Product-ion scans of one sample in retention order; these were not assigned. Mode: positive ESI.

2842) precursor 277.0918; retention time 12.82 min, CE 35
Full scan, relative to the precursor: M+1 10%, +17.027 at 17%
{"MZ": [87.1119,115.1096,175.2233,187.1353,205.0851,215.1605,217.2049,219.0269,230.9576,235.2112,248.9839,259.2308,263.2539,268.0316],
 "h": [94,999,20,52,42,20,20,24,110,216,120,234,23,45]}

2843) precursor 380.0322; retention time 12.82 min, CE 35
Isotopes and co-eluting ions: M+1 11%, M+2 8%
{"MZ": [311.9536],
 "h": [999]}

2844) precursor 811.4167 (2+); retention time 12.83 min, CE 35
{"MZ": [308.3040,665.7957,666.4200,680.2416,680.9758,722.7571,723.4611,727.7620,728.4719,736.7708,737.4653,788.3189,789.0129,793.6373,995.4214,1065.6156,1066.5013,1164.4937,1165.5201,1166.5585,1221.5496,1222.5232],
 "h": [38,37,127,512,151,105,60,54,41,999,380,172,95,85,46,74,67,84,190,59,40,75]}

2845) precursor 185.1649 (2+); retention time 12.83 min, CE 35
{"MZ": [121.2630,149.1096,167.6756,176.4836,203.3059],
 "h": [75,75,103,999,93]}

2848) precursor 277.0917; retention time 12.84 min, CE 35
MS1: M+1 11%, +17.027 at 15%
{"MZ": [87.1221,115.1056,177.0896,231.0417,235.2978,249.0353,259.1125],
 "h": [64,999,37,28,65,35,80]}

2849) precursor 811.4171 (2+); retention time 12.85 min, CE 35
{"MZ": [308.2281,666.3740,680.2261,680.9757,722.7172,723.5110,727.7200,728.4610,736.7490,737.5049,788.5529,793.6982,794.6078,802.0126,995.4094,1065.3997,1066.5269,1164.4961,1165.4808,1166.4930,1221.5157,1222.5518],
 "h": [27,154,511,151,121,61,29,38,999,308,206,102,29,27,47,44,73,61,171,58,34,75]}

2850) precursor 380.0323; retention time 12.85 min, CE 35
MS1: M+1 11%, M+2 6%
{"MZ": [311.9620],
 "h": [999]}

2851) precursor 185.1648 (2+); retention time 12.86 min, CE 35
{"MZ": [121.1082,149.2008,167.6004,176.4750,203.2232],
 "h": [93,117,102,999,113]}

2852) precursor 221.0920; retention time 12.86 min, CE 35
{"MZ": [175.0993,203.1257,204.1074],
 "h": [513,999,21]}

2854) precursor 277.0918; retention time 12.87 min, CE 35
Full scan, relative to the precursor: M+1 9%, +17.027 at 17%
{"MZ": [87.1124,115.1201,137.1778,175.1903,177.1342,187.1169,205.0243,216.8215,219.2267,231.0281,233.1723,235.2804,249.1054,254.2275,259.1600,260.0877],
 "h": [49,999,27,42,27,190,27,26,23,129,25,256,175,20,243,29]}

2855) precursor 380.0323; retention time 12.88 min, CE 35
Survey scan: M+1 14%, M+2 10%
{"MZ": [311.9568],
 "h": [999]}

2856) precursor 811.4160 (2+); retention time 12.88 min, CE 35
{"MZ": [666.2249,666.9869,679.8047,680.4603,681.3455,722.9084,728.1469,736.8132,737.5420,788.3012,788.9858,793.6656,802.0677,995.3975,1065.4446,1066.4747,1067.4755,1164.4869,1165.5271,1166.5378,1221.5056,1222.5806],
 "h": [123,50,84,401,60,125,71,999,224,176,93,86,46,45,47,62,26,69,175,48,30,85]}

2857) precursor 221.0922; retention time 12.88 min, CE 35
{"MZ": [175.1060,203.1266,204.1145],
 "h": [522,999,26]}

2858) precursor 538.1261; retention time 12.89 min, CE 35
{"MZ": [231.1477,306.0563,317.0637,333.9641,409.0014,520.0897],
 "h": [94,135,67,999,615,110]}

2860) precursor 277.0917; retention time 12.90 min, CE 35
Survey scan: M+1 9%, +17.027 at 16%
{"MZ": [115.0369,177.1653,259.1901],
 "h": [999,26,21]}

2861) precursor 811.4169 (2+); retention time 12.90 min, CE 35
{"MZ": [666.2154,666.9244,680.2376,680.9825,722.7718,723.5157,727.7927,728.3965,736.7369,737.4915,788.5001,793.7491,794.4579,995.4355,1065.3615,1066.4021,1164.4642,1165.5054,1166.4902,1221.4814,1222.5017,1223.6049],
 "h": [102,48,474,135,122,55,28,45,999,315,264,93,34,59,54,87,81,215,71,28,66,30]}

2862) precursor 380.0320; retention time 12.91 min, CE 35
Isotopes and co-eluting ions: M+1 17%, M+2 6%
{"MZ": [311.9813],
 "h": [999]}

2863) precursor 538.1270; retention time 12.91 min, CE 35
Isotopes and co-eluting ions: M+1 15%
{"MZ": [231.0625,306.0749,317.1358,334.0170,408.9991,520.1199],
 "h": [71,142,72,999,628,101]}

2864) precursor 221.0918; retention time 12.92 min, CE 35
{"MZ": [175.1217,203.1140,204.1953],
 "h": [467,999,27]}

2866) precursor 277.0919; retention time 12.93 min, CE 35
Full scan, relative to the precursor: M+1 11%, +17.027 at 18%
{"MZ": [87.0547,115.0789],
 "h": [51,999]}

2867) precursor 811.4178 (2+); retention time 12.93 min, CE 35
{"MZ": [666.3687,679.9048,680.5070,681.5314,722.7908,723.4505,728.0528,736.8957,737.8487,788.4965,793.5783,794.5234,802.2895,995.5054,1065.6927,1066.4995,1164.4695,1165.5110,1166.4896,1221.5637,1222.5466,1223.5231],
 "h": [126,126,352,24,81,27,41,999,78,218,58,29,25,33,34,39,58,200,51,34,54,21]}

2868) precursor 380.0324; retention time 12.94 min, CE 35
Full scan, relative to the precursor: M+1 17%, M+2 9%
{"MZ": [311.9058],
 "h": [999]}

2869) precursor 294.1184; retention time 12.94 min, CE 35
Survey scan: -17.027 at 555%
{"MZ": [129.0827,231.0926,249.0587,276.1711,277.1723],
 "h": [262,26,999,138,158]}

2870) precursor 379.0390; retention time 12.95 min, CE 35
{"MZ": [309.9324,310.9315],
 "h": [290,999]}

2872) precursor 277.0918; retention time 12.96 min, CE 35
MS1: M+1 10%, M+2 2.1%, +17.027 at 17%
{"MZ": [87.0985,115.0555],
 "h": [42,999]}

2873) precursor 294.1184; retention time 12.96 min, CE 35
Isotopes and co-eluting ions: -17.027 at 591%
{"MZ": [173.1829,231.2064,249.0751,276.0972,277.1265],
 "h": [34,32,999,51,78]}

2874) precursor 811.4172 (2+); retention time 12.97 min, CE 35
{"MZ": [666.1741,667.0657,680.2207,680.9505,722.4286,723.0432,727.6654,728.5189,736.8927,737.8796,788.5205,793.5869,794.5849,801.9208,995.5249,1065.4658,1066.4902,1164.5382,1165.5006,1166.5409,1222.5970,1223.4766],
 "h": [102,40,481,142,22,95,23,34,999,49,170,99,22,31,41,39,65,80,116,38,65,32]}

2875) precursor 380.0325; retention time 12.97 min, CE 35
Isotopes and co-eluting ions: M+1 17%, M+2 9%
{"MZ": [311.9525],
 "h": [999]}

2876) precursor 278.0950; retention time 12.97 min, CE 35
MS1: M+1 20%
{"MZ": [115.0565,116.0711,140.0595,150.1257,174.1926,189.0948,202.1582,216.1047,217.1185,218.1134,222.2212,232.1930,235.2821,236.2937,237.1464,248.1979,250.2322,254.7950,255.8753,260.0207,261.0009,268.8372],
 "h": [999,724,134,54,66,65,89,45,31,59,40,151,101,76,29,30,54,50,99,937,124,206]}

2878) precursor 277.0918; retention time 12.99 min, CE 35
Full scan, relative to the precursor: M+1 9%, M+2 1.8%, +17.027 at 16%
{"MZ": [87.1210,115.0412,235.2061,259.1559],
 "h": [43,999,34,26]}

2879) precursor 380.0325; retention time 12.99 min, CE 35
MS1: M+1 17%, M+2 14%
{"MZ": [311.9140],
 "h": [999]}

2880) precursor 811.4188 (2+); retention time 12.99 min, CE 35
{"MZ": [665.9174,666.5185,680.2698,681.0604,722.9248,727.8389,728.6879,736.7923,737.4962,788.4671,793.6046,794.5650,802.0961,995.4317,1065.4514,1066.4583,1164.5967,1165.5516,1166.5046,1221.6411,1222.5427,1223.5859],
 "h": [41,143,513,128,171,55,49,999,323,189,104,36,42,41,53,80,107,177,53,57,73,29]}

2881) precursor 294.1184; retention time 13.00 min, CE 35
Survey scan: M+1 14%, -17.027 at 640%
{"MZ": [129.1197,173.0066,233.8733,247.9585,249.0992,276.1551,276.9935,285.2877],
 "h": [28,42,55,29,999,88,122,41]}

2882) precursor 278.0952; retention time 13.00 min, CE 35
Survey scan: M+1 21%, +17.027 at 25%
{"MZ": [115.0589,116.1198,123.8849,140.1290,150.0284,157.0846,178.0815,189.1075,197.0555,214.0246,226.8164,228.9066,232.1826,232.9945,237.1991,240.7502,242.0883,250.0874,255.2498,260.0866,261.1546,269.2133],
 "h": [269,245,56,122,31,52,49,85,58,37,155,50,135,37,47,141,63,38,76,999,123,88]}

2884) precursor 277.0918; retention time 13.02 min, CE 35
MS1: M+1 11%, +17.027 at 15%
{"MZ": [115.0842,137.0708,174.9532,187.1449,231.0443,232.1977,235.0836,241.2403,248.9444,259.1949,260.2009],
 "h": [999,20,30,22,40,22,111,21,27,60,33]}

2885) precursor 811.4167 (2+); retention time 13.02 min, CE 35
{"MZ": [665.6955,666.3519,667.0119,680.2658,680.9777,722.9799,728.1127,736.7369,737.5056,788.4283,789.0286,793.2789,793.9831,995.4006,1065.4591,1066.5187,1164.6251,1165.5802,1166.6140,1221.5968,1222.5664,1223.5227],
 "h": [38,130,28,493,161,197,66,999,425,198,77,35,72,48,43,89,78,175,52,48,87,30]}

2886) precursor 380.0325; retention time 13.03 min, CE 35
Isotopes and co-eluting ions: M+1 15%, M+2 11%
{"MZ": [311.8800],
 "h": [999]}

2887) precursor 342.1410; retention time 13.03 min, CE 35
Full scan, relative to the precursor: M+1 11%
{"MZ": [180.1083],
 "h": [999]}

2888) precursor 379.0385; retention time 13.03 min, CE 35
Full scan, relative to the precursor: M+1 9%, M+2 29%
{"MZ": [309.9184,310.9317],
 "h": [329,999]}

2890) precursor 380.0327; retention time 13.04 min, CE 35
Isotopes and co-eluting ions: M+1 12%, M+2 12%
{"MZ": [311.9485],
 "h": [999]}

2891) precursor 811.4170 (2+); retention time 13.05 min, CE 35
{"MZ": [666.2857,666.9440,680.2065,680.9708,722.8990,727.8044,736.7583,737.4804,788.4925,793.6873,801.7955,995.4505,996.5828,1065.5406,1066.4773,1067.5562,1164.6736,1165.5784,1166.5768,1221.5750,1222.5658,1223.5985],
 "h": [146,38,569,148,126,41,999,362,257,123,37,45,26,33,74,30,103,156,77,41,101,39]}

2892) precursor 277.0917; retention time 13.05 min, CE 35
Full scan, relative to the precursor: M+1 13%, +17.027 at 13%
{"MZ": [115.0517,137.0881,175.0047,177.1686,185.0738,187.1505,189.0274,199.0714,204.8696,211.0697,217.1496,221.2394,227.7956,231.1089,232.2408,235.2030,240.8630,249.1592,250.2479,259.1421,260.2169,261.1280],
 "h": [791,63,85,168,35,94,44,34,178,96,81,33,143,206,167,999,149,229,33,556,121,56]}

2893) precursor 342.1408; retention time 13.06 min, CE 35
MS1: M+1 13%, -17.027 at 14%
{"MZ": [180.0894],
 "h": [999]}

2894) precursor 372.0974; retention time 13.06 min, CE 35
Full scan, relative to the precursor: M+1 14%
{"MZ": [136.0409,201.0918,219.0626,236.9845],
 "h": [999,37,47,115]}

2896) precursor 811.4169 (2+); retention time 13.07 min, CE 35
{"MZ": [308.2276,666.2332,667.0085,679.8359,680.4916,722.8314,723.4838,728.1144,736.3217,736.9999,737.9566,788.4583,793.2350,793.8788,802.1242,995.3707,1066.5653,1164.5261,1165.5278,1166.5304,1221.5742,1222.5225],
 "h": [28,97,30,85,483,113,37,52,125,999,36,225,28,75,35,28,72,77,160,51,31,69]}

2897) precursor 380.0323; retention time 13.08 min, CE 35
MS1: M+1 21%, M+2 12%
{"MZ": [311.9822],
 "h": [999]}

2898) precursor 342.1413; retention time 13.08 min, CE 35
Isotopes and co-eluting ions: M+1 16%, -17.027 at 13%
{"MZ": [180.0969],
 "h": [999]}

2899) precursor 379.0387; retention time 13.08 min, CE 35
{"MZ": [309.9750,310.9804],
 "h": [317,999]}

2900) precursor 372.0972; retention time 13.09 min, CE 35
{"MZ": [136.0945,177.0780,201.1504,219.1139,237.1187],
 "h": [999,25,45,45,108]}

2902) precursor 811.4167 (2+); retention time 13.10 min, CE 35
{"MZ": [308.1919,666.1321,666.8980,680.2514,681.0152,722.9658,728.1312,736.9221,737.9929,788.4626,793.6228,794.5921,802.0738,995.5827,1065.4030,1066.4150,1067.1891,1164.5881,1165.5145,1166.6003,1221.4583,1222.5013],
 "h": [27,121,27,364,115,131,29,999,35,212,93,32,40,36,43,67,23,77,164,40,30,73]}

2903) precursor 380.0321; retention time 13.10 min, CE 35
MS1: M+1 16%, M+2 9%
{"MZ": [311.9437],
 "h": [999]}

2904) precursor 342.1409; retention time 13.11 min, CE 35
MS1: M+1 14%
{"MZ": [180.1268],
 "h": [999]}

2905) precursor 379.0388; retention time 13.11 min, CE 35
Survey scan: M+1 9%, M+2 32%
{"MZ": [309.9111,310.9335],
 "h": [273,999]}

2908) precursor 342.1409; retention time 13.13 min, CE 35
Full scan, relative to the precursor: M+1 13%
{"MZ": [180.0889],
 "h": [999]}

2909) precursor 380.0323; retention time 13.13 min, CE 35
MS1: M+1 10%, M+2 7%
{"MZ": [311.9412],
 "h": [999]}

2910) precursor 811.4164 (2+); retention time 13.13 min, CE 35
{"MZ": [308.2213,666.2073,667.0264,680.1666,680.9564,722.8961,728.0911,736.7719,737.5040,788.4792,793.6551,802.0696,994.4199,995.4043,1065.4919,1066.4233,1164.4875,1165.5283,1166.4443,1221.5448,1222.5219,1223.5405],
 "h": [26,109,38,446,232,160,70,999,342,261,92,44,28,30,37,64,69,217,48,38,62,27]}

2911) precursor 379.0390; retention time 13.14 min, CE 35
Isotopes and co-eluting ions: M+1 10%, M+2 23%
{"MZ": [309.9714,310.9745,361.1602],
 "h": [328,999,23]}

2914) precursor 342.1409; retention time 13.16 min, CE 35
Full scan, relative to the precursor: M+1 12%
{"MZ": [180.0679],
 "h": [999]}

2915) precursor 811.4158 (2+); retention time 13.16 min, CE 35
{"MZ": [666.1594,666.9988,680.1899,680.9882,722.8079,723.6312,728.1041,736.7271,737.4503,788.3004,789.0380,793.2457,793.9840,802.3519,994.3518,995.3141,1065.4728,1066.4468,1164.4924,1165.5333,1166.5303,1222.5435],
 "h": [155,43,451,182,145,43,56,999,399,175,76,30,85,36,34,42,37,45,60,211,53,75]}

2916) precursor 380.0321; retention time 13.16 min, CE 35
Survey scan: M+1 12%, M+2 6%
{"MZ": [311.9707],
 "h": [999]}

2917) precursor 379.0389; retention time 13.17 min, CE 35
{"MZ": [309.9557,310.9632],
 "h": [338,999]}

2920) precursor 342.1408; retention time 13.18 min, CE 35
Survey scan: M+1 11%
{"MZ": [180.1269],
 "h": [999]}

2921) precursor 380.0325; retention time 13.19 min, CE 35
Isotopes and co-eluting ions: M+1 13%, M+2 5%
{"MZ": [311.9548],
 "h": [999]}

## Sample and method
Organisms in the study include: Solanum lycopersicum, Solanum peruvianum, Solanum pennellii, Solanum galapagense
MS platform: LTQ-FT (Thermo Fisher Scientific)
This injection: organism: Solanum peruvianum; cultivar: LA3858; tissue: fruit
Project: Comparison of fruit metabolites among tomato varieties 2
